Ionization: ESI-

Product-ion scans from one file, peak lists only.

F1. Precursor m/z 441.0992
| m/z | rel. int. |
|---|---|
| 123.0009 | 749 |
| 125.0297 | 999 |

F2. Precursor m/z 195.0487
| m/z | rel. int. |
|---|---|
| 129.0200 | 999 |
| 159.0321 | 128 |
| 177.0429 | 180 |

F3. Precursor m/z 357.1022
| m/z | rel. int. |
|---|---|
| 101.0227 | 999 |

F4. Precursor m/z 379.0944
| m/z | rel. int. |
|---|---|
| 101.0269 | 999 |
| 111.0111 | 166 |
| 113.0246 | 396 |
| 117.0425 | 257 |
| 119.0310 | 290 |
| 125.0215 | 612 |
| 135.0479 | 110 |
| 138.0330 | 240 |
| 153.0225 | 98 |
| 280.8888 | 514 |

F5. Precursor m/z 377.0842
| m/z | rel. int. |
|---|---|
| 101.0233 | 810 |
| 107.0514 | 235 |
| 109.0328 | 289 |
| 113.0242 | 999 |
| 125.0271 | 224 |
| 137.0287 | 201 |
| 139.0420 | 332 |
| 153.0148 | 243 |
| 165.0195 | 231 |
| 167.0378 | 177 |
| 181.0708 | 305 |

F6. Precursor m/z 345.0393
| m/z | rel. int. |
|---|---|
| 105.0254 | 87 |
| 107.0139 | 599 |
| 111.0087 | 357 |
| 117.0365 | 106 |
| 119.0164 | 88 |
| 121.0293 | 94 |
| 123.0092 | 181 |
| 124.0161 | 88 |
| 133.0276 | 78 |
| 135.0089 | 156 |
| 136.9891 | 260 |
| 137.0272 | 465 |
| 141.0220 | 165 |
| 149.0277 | 128 |
| 152.0139 | 100 |
| 153.0208 | 999 |
| 161.0252 | 236 |
| 165.0226 | 469 |
| 179.0006 | 139 |
| 181.0139 | 492 |
| 209.0110 | 133 |
| 218.0112 | 130 |

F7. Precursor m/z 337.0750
| m/z | rel. int. |
|---|---|
| 107.0122 | 431 |
| 111.0076 | 237 |
| 113.9947 | 820 |
| 121.0320 | 321 |
| 137.0285 | 321 |
| 151.0450 | 210 |
| 153.0218 | 999 |

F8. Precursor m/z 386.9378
| m/z | rel. int. |
|---|---|
| 114.9899 | 999 |
| 158.9802 | 73 |

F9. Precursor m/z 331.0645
| m/z | rel. int. |
|---|---|
| 107.0149 | 304 |
| 111.0432 | 283 |
| 118.9024 | 145 |
| 123.0152 | 671 |
| 123.0446 | 999 |
| 123.0640 | 439 |
| 124.0162 | 942 |
| 125.0217 | 851 |
| 137.0336 | 102 |
| 139.0419 | 978 |
| 148.9371 | 92 |
| 161.1812 | 296 |
| 167.0393 | 671 |

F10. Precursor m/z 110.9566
| m/z | rel. int. |
|---|---|
| 110.9576 | 999 |

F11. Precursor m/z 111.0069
| m/z | rel. int. |
|---|---|
| 110.9601 | 999 |

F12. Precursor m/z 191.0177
| m/z | rel. int. |
|---|---|
| 111.0095 | 999 |
| 117.2979 | 359 |

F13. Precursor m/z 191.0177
| m/z | rel. int. |
|---|---|
| 111.0092 | 999 |
| 111.1263 | 124 |
| 129.0265 | 80 |
| 131.0055 | 162 |
| 173.0104 | 98 |

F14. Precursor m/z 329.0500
| m/z | rel. int. |
|---|---|
| 107.0149 | 295 |
| 107.0527 | 40 |
| 109.0288 | 155 |
| 111.0089 | 336 |
| 121.0360 | 46 |
| 122.0256 | 83 |
| 123.0075 | 64 |
| 123.0480 | 103 |
| 124.0181 | 445 |
| 135.0099 | 126 |
| 135.0487 | 62 |
| 136.9889 | 322 |
| 137.0285 | 97 |
| 139.0100 | 47 |
| 139.0453 | 57 |
| 150.0301 | 45 |
| 150.9913 | 49 |
| 151.0429 | 96 |
| 152.0127 | 135 |
| 153.0219 | 999 |
| 178.9980 | 87 |
| 181.0206 | 69 |

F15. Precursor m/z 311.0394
| m/z | rel. int. |
|---|---|
| 107.0149 | 531 |
| 109.0304 | 235 |
| 110.0048 | 39 |
| 111.0064 | 314 |
| 123.0452 | 44 |
| 124.0166 | 164 |
| 126.0282 | 85 |
| 135.0102 | 195 |
| 136.9899 | 523 |
| 138.0357 | 34 |
| 151.0432 | 81 |
| 152.0023 | 93 |
| 152.0155 | 150 |
| 153.0242 | 999 |
| 178.9998 | 46 |
| 181.0190 | 39 |

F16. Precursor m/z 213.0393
| m/z | rel. int. |
|---|---|
| 109.0273 | 63 |
| 111.0072 | 545 |
| 126.1552 | 31 |
| 136.9962 | 42 |
| 137.0290 | 382 |
| 153.0235 | 999 |
| 153.1385 | 33 |
| 156.8647 | 30 |
| 164.9296 | 43 |
| 166.9988 | 51 |
| 167.0204 | 48 |
| 173.0533 | 33 |
| 176.9718 | 37 |
| 178.1127 | 39 |
| 181.0163 | 49 |
| 205.2223 | 33 |
| 209.2608 | 41 |

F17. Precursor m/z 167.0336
| m/z | rel. int. |
|---|---|
| 112.0937 | 444 |
| 123.0439 | 333 |
| 124.0140 | 999 |
| 135.0042 | 228 |
| 135.0132 | 314 |

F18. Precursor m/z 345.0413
| m/z | rel. int. |
|---|---|
| 107.0130 | 787 |
| 109.0275 | 214 |
| 111.0118 | 388 |
| 113.0234 | 62 |
| 121.0368 | 71 |
| 123.0116 | 75 |
| 124.0201 | 398 |
| 135.0104 | 225 |
| 136.9845 | 326 |
| 137.0247 | 464 |
| 139.0058 | 157 |
| 141.0190 | 198 |
| 149.0269 | 68 |
| 151.0335 | 68 |
| 152.0117 | 303 |
| 153.0241 | 999 |
| 165.0241 | 481 |
| 167.0339 | 87 |
| 179.0037 | 282 |
| 181.0199 | 534 |
| 208.9926 | 124 |
| 210.0172 | 263 |

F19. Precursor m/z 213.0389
| m/z | rel. int. |
|---|---|
| 111.0103 | 745 |
| 135.0710 | 524 |
| 137.0248 | 655 |
| 153.0426 | 999 |

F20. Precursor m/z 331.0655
| m/z | rel. int. |
|---|---|
| 107.0149 | 230 |
| 123.0098 | 339 |
| 124.0224 | 503 |
| 124.9874 | 37 |
| 125.0248 | 999 |
| 168.0081 | 51 |
| 169.0214 | 83 |

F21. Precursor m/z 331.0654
| m/z | rel. int. |
|---|---|
| 107.0138 | 76 |
| 107.0253 | 47 |
| 123.0119 | 78 |
| 124.0149 | 381 |
| 125.0246 | 999 |
| 168.0061 | 41 |
| 169.0164 | 76 |

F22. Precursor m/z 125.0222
| m/z | rel. int. |
|---|---|
| 125.0180 | 999 |

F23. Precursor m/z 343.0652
| m/z | rel. int. |
|---|---|
| 107.0119 | 125 |
| 109.0326 | 210 |
| 111.0057 | 339 |
| 121.0315 | 131 |
| 123.0110 | 125 |
| 123.0457 | 94 |
| 124.0164 | 123 |
| 125.0198 | 443 |
| 135.0087 | 94 |
| 136.9907 | 177 |
| 137.0264 | 572 |
| 138.0319 | 954 |
| 139.0036 | 135 |
| 141.0226 | 174 |
| 149.0332 | 283 |
| 151.0077 | 525 |
| 151.0435 | 122 |
| 153.0214 | 561 |
| 165.0233 | 927 |
| 167.0383 | 999 |
| 181.0183 | 110 |
| 195.0329 | 269 |

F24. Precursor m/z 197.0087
| m/z | rel. int. |
|---|---|
| 132.0008 | 999 |
| 186.0593 | 545 |

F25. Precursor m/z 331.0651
| m/z | rel. int. |
|---|---|
| 107.0200 | 265 |
| 123.0123 | 252 |
| 123.9934 | 33 |
| 124.0151 | 486 |
| 125.0263 | 999 |
| 168.0097 | 37 |
| 169.0040 | 122 |

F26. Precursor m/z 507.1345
| m/z | rel. int. |
|---|---|
| 111.0085 | 33 |
| 137.0264 | 107 |
| 139.0052 | 56 |
| 141.0207 | 93 |
| 153.0215 | 156 |
| 165.0219 | 123 |
| 167.0381 | 105 |
| 179.0374 | 77 |
| 181.0171 | 221 |
| 182.0251 | 739 |
| 183.0325 | 999 |
| 195.0334 | 212 |
| 196.0410 | 591 |
| 207.0349 | 62 |
| 224.0372 | 412 |
| 235.0278 | 40 |
| 254.0483 | 67 |

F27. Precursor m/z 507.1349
| m/z | rel. int. |
|---|---|
| 111.0099 | 35 |
| 137.0242 | 95 |
| 139.0055 | 32 |
| 141.0215 | 94 |
| 153.0218 | 87 |
| 165.0217 | 75 |
| 167.0375 | 102 |
| 179.0360 | 65 |
| 181.0179 | 84 |
| 182.0250 | 999 |
| 195.0335 | 164 |
| 196.0415 | 511 |
| 207.0288 | 45 |
| 224.0374 | 322 |
| 254.0497 | 57 |

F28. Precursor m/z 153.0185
| m/z | rel. int. |
|---|---|
| 109.0271 | 20 |
| 111.0069 | 46 |
| 112.9855 | 17 |
| 115.8834 | 8 |
| 117.0240 | 12 |
| 118.8793 | 6 |
| 129.0334 | 7 |
| 135.8505 | 6 |
| 136.9893 | 32 |
| 143.1884 | 47 |
| 153.0221 | 999 |

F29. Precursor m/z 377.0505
| m/z | rel. int. |
|---|---|
| 107.0184 | 799 |
| 117.0406 | 921 |
| 137.0274 | 999 |
| 153.0317 | 755 |
| 161.0288 | 877 |
| 174.0491 | 422 |
| 202.0293 | 611 |

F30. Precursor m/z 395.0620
| m/z | rel. int. |
|---|---|
| 109.0312 | 544 |
| 111.0116 | 195 |
| 117.0368 | 121 |
| 121.0331 | 154 |
| 133.0322 | 129 |
| 135.0127 | 195 |
| 135.0478 | 154 |
| 136.9903 | 179 |
| 137.0275 | 687 |
| 145.0338 | 161 |
| 150.0361 | 144 |
| 151.0445 | 623 |
| 153.0236 | 999 |
| 159.0503 | 125 |
| 161.0292 | 264 |
| 163.0444 | 153 |
| 165.0221 | 127 |
| 179.0390 | 234 |
| 181.0207 | 123 |
| 189.0260 | 181 |
| 193.0570 | 335 |
| 203.0404 | 275 |

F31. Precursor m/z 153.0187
| m/z | rel. int. |
|---|---|
| 108.0241 | 133 |
| 108.1372 | 239 |
| 109.0318 | 423 |
| 111.0112 | 434 |
| 111.8764 | 156 |
| 115.9138 | 193 |
| 123.0622 | 190 |
| 123.0913 | 153 |
| 127.8724 | 204 |
| 133.0317 | 221 |
| 136.9917 | 999 |
| 139.1265 | 253 |
| 143.8554 | 389 |

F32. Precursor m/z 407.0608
| m/z | rel. int. |
|---|---|
| 105.0340 | 141 |
| 107.0149 | 236 |
| 109.0261 | 148 |
| 116.0241 | 136 |
| 117.0348 | 219 |
| 119.0137 | 165 |
| 119.0554 | 296 |
| 131.0529 | 242 |
| 133.0292 | 218 |
| 135.0078 | 273 |
| 137.0248 | 290 |
| 147.0487 | 465 |
| 151.0430 | 186 |
| 153.0208 | 407 |
| 159.0436 | 608 |
| 161.0347 | 185 |
| 165.0223 | 999 |
| 172.0572 | 148 |
| 175.0374 | 355 |
| 179.0461 | 248 |
| 191.0392 | 220 |
| 203.0432 | 301 |

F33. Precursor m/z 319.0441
| m/z | rel. int. |
|---|---|
| 101.0402 | 235 |
| 116.0272 | 187 |
| 129.0357 | 109 |
| 145.0311 | 999 |
| 157.0318 | 60 |
| 159.0479 | 115 |
| 173.0265 | 368 |
| 175.0416 | 57 |
| 201.0234 | 95 |

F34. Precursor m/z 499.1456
| m/z | rel. int. |
|---|---|
| 145.0313 | 30 |
| 173.0276 | 180 |
| 174.0351 | 999 |

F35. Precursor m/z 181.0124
| m/z | rel. int. |
|---|---|
| 107.0154 | 311 |
| 109.0267 | 304 |
| 146.0587 | 392 |
| 153.0250 | 999 |

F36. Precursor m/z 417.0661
| m/z | rel. int. |
|---|---|
| 110.0033 | 122 |
| 111.0098 | 85 |
| 139.0037 | 178 |
| 145.0331 | 75 |
| 153.0203 | 164 |
| 165.0214 | 40 |
| 165.9927 | 181 |
| 173.0266 | 135 |
| 181.0166 | 280 |
| 182.0260 | 999 |
| 194.9922 | 34 |
| 202.0271 | 31 |
| 209.0118 | 54 |
| 210.0203 | 602 |

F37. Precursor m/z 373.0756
| m/z | rel. int. |
|---|---|
| 110.0037 | 352 |
| 136.9881 | 279 |
| 139.0052 | 536 |
| 153.0235 | 480 |
| 165.9882 | 273 |
| 181.0170 | 547 |
| 182.0167 | 999 |
| 210.0204 | 910 |

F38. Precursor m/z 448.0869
| m/z | rel. int. |
|---|---|
| 111.0086 | 158 |
| 135.0461 | 164 |
| 146.0455 | 176 |
| 148.0427 | 407 |
| 150.0215 | 685 |
| 150.0567 | 999 |
| 153.0218 | 635 |
| 162.0535 | 343 |
| 163.0417 | 217 |
| 168.0721 | 173 |
| 188.0278 | 184 |
| 190.0542 | 214 |
| 192.0354 | 628 |
| 192.0695 | 694 |
| 200.0515 | 173 |
| 216.0301 | 198 |
| 216.0701 | 224 |
| 218.0492 | 250 |
| 234.0833 | 382 |
| 236.0590 | 139 |
| 260.0622 | 179 |
| 278.0776 | 243 |

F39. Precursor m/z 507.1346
| m/z | rel. int. |
|---|---|
| 111.0090 | 37 |
| 137.0256 | 129 |
| 139.0049 | 43 |
| 141.0206 | 105 |
| 153.0213 | 150 |
| 165.0213 | 116 |
| 167.0367 | 113 |
| 179.0365 | 76 |
| 181.0167 | 212 |
| 182.0249 | 725 |
| 183.0325 | 999 |
| 195.0324 | 229 |
| 196.0410 | 720 |
| 207.0336 | 74 |
| 224.0365 | 460 |
| 235.0301 | 34 |
| 254.0472 | 72 |

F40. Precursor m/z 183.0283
| m/z | rel. int. |
|---|---|
| 109.0256 | 153 |
| 111.0034 | 999 |
| 112.0182 | 153 |
| 136.9935 | 583 |
| 137.0237 | 400 |
| 139.0038 | 259 |

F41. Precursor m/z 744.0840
| m/z | rel. int. |
|---|---|
| 181.0169 | 91 |
| 183.0310 | 43 |
| 237.9615 | 31 |
| 253.9559 | 59 |
| 295.9684 | 55 |
| 307.9691 | 37 |
| 376.9636 | 87 |
| 390.9823 | 114 |
| 398.0069 | 31 |
| 399.0152 | 55 |
| 418.9810 | 177 |
| 419.9906 | 999 |
| 582.0469 | 58 |

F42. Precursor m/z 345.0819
| m/z | rel. int. |
|---|---|
| 110.0031 | 123 |
| 111.0099 | 96 |
| 121.0324 | 53 |
| 136.9891 | 61 |
| 137.0255 | 264 |
| 139.0039 | 209 |
| 141.0218 | 93 |
| 153.0213 | 210 |
| 165.0220 | 122 |
| 165.9934 | 129 |
| 181.0166 | 179 |
| 182.0249 | 999 |

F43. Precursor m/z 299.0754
| m/z | rel. int. |
|---|---|
| 107.0126 | 64 |
| 108.0157 | 30 |
| 119.0502 | 31 |
| 121.0265 | 174 |
| 123.0113 | 168 |
| 123.0429 | 70 |
| 124.0107 | 42 |
| 124.0213 | 118 |
| 125.0279 | 311 |
| 137.0257 | 999 |
| 138.0335 | 121 |
| 149.0266 | 73 |
| 151.0019 | 101 |
| 163.0441 | 104 |
| 165.0202 | 152 |
| 166.0251 | 293 |
| 167.0363 | 76 |
| 209.0533 | 36 |

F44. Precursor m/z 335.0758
| m/z | rel. int. |
|---|---|
| 113.0390 | 74 |
| 141.0375 | 163 |
| 145.0326 | 53 |
| 158.0372 | 77 |
| 159.0471 | 999 |
| 169.0320 | 216 |
| 187.0438 | 128 |
| 197.0281 | 90 |

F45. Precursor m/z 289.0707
| m/z | rel. int. |
|---|---|
| 105.0402 | 111 |
| 108.0245 | 181 |
| 109.0310 | 897 |
| 117.0373 | 100 |
| 121.0326 | 275 |
| 122.0415 | 390 |
| 123.0484 | 999 |
| 125.0281 | 158 |
| 131.0545 | 39 |
| 133.0338 | 73 |
| 135.0481 | 152 |
| 137.0275 | 239 |
| 145.0300 | 243 |
| 149.0296 | 55 |
| 150.0357 | 138 |
| 158.0430 | 50 |
| 159.0494 | 313 |
| 164.0167 | 46 |
| 173.0626 | 110 |
| 181.0167 | 37 |
| 187.0465 | 91 |
| 201.0566 | 39 |

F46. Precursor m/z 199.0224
| m/z | rel. int. |
|---|---|
| 112.0165 | 999 |
| 144.1200 | 823 |
| 181.0155 | 955 |
| 193.0204 | 632 |
| 195.0290 | 955 |

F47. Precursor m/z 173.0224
| m/z | rel. int. |
|---|---|
| 101.0406 | 999 |
| 145.0301 | 916 |

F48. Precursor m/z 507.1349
| m/z | rel. int. |
|---|---|
| 153.0219 | 189 |
| 165.0215 | 30 |
| 181.0178 | 999 |
| 183.0329 | 130 |

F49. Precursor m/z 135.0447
| m/z | rel. int. |
|---|---|
| 113.0114 | 799 |
| 131.7449 | 999 |
| 135.0485 | 699 |

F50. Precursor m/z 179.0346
| m/z | rel. int. |
|---|---|
| 117.0353 | 37 |
| 133.0322 | 38 |
| 134.0385 | 493 |
| 134.1375 | 33 |
| 134.9946 | 62 |
| 135.0141 | 32 |
| 135.0445 | 999 |
| 137.0218 | 52 |
| 153.0168 | 112 |
| 153.0258 | 122 |

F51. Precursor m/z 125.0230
| m/z | rel. int. |
|---|---|
| 101.4142 | 51 |
| 105.2194 | 38 |
| 116.7829 | 44 |
| 125.0257 | 999 |

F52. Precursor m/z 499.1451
| m/z | rel. int. |
|---|---|
| 101.0261 | 36 |
| 127.0562 | 62 |
| 143.0518 | 107 |
| 159.0399 | 127 |
| 171.0475 | 723 |
| 173.0262 | 480 |
| 173.0636 | 178 |
| 186.0319 | 56 |
| 187.0430 | 956 |
| 198.0386 | 57 |
| 199.0434 | 779 |
| 215.0387 | 95 |
| 216.0464 | 999 |
| 229.0548 | 71 |
| 246.0570 | 221 |

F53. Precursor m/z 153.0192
| m/z | rel. int. |
|---|---|
| 101.9900 | 999 |
| 115.0642 | 343 |
| 131.3690 | 529 |

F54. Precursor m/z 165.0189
| m/z | rel. int. |
|---|---|
| 112.3899 | 663 |
| 123.0137 | 999 |
| 127.6561 | 970 |
| 137.0116 | 615 |
| 141.4604 | 807 |

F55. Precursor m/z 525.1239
| m/z | rel. int. |
|---|---|
| 145.0306 | 35 |
| 171.0388 | 33 |
| 173.0276 | 999 |
| 186.0335 | 286 |
| 187.0435 | 104 |
| 189.0437 | 805 |
| 198.0249 | 35 |
| 199.0457 | 57 |
| 213.0237 | 277 |
| 214.0297 | 67 |
| 215.0404 | 503 |
| 227.0394 | 106 |
| 241.0202 | 50 |
| 242.0277 | 151 |
| 243.0336 | 288 |
| 255.0333 | 77 |
| 272.0378 | 425 |
| 283.0318 | 100 |
| 301.0433 | 650 |
| 345.0681 | 90 |
| 362.0738 | 261 |
| 525.1299 | 36 |

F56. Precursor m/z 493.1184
| m/z | rel. int. |
|---|---|
| 138.0344 | 142 |
| 153.0175 | 260 |
| 165.0197 | 223 |
| 181.0100 | 214 |
| 182.0228 | 684 |
| 182.2228 | 32 |
| 183.0311 | 705 |
| 194.0261 | 191 |
| 196.0426 | 115 |
| 209.0082 | 126 |
| 210.0243 | 443 |
| 211.0269 | 999 |
| 222.0210 | 648 |
| 222.8648 | 216 |
| 240.0294 | 310 |

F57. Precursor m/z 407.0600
| m/z | rel. int. |
|---|---|
| 107.0152 | 469 |
| 109.0266 | 268 |
| 117.0284 | 213 |
| 119.0160 | 194 |
| 119.0550 | 293 |
| 133.0333 | 207 |
| 142.0862 | 234 |
| 144.0286 | 231 |
| 145.9449 | 287 |
| 147.0472 | 228 |
| 151.0442 | 280 |
| 153.0272 | 561 |
| 155.0551 | 237 |
| 159.0501 | 817 |
| 161.0286 | 173 |
| 165.0225 | 999 |
| 175.0424 | 472 |
| 179.0314 | 466 |
| 191.0334 | 185 |
| 203.0341 | 173 |
| 223.0837 | 173 |
| 229.8559 | 176 |

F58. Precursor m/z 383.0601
| m/z | rel. int. |
|---|---|
| 111.0102 | 32 |
| 123.0473 | 34 |
| 125.0257 | 173 |
| 137.0266 | 81 |
| 149.0273 | 163 |
| 151.0064 | 311 |
| 153.0197 | 71 |
| 165.0206 | 59 |
| 167.0373 | 999 |
| 182.0189 | 55 |
| 195.0327 | 119 |

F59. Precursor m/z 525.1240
| m/z | rel. int. |
|---|---|
| 173.0276 | 999 |
| 186.0333 | 316 |
| 189.0441 | 893 |
| 199.0466 | 48 |
| 200.0521 | 32 |
| 213.0258 | 150 |
| 214.0368 | 72 |
| 215.0396 | 413 |
| 227.0377 | 85 |
| 241.0210 | 56 |
| 242.0223 | 126 |
| 243.0325 | 275 |
| 255.0277 | 93 |
| 272.0400 | 412 |
| 283.0292 | 80 |
| 301.0451 | 571 |
| 345.0675 | 68 |
| 362.0739 | 280 |

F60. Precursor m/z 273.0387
| m/z | rel. int. |
|---|---|
| 116.0267 | 232 |
| 132.9829 | 108 |
| 145.0302 | 999 |
| 173.0292 | 122 |

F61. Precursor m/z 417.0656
| m/z | rel. int. |
|---|---|
| 108.0225 | 39 |
| 110.0000 | 85 |
| 111.0099 | 141 |
| 136.9883 | 36 |
| 137.0259 | 35 |
| 139.0054 | 180 |
| 145.0300 | 34 |
| 152.0123 | 49 |
| 153.0217 | 171 |
| 165.0206 | 40 |
| 165.9925 | 168 |
| 173.0283 | 39 |
| 181.0172 | 256 |
| 182.0251 | 999 |
| 194.9984 | 31 |
| 209.0150 | 46 |
| 210.0202 | 690 |

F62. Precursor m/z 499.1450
| m/z | rel. int. |
|---|---|
| 173.0270 | 170 |
| 174.0349 | 999 |

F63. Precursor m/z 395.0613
| m/z | rel. int. |
|---|---|
| 107.0227 | 225 |
| 109.0317 | 341 |
| 113.0265 | 296 |
| 119.0535 | 224 |
| 121.0311 | 438 |
| 123.0478 | 205 |
| 135.0487 | 999 |
| 137.0282 | 632 |
| 145.0389 | 302 |
| 147.0474 | 338 |
| 149.0295 | 555 |
| 151.0400 | 270 |
| 153.0250 | 386 |
| 159.0501 | 229 |
| 161.0345 | 351 |
| 163.0420 | 369 |
| 165.0219 | 222 |
| 173.0247 | 246 |
| 187.0439 | 295 |
| 189.0567 | 212 |
| 203.0401 | 291 |
| 205.0511 | 410 |
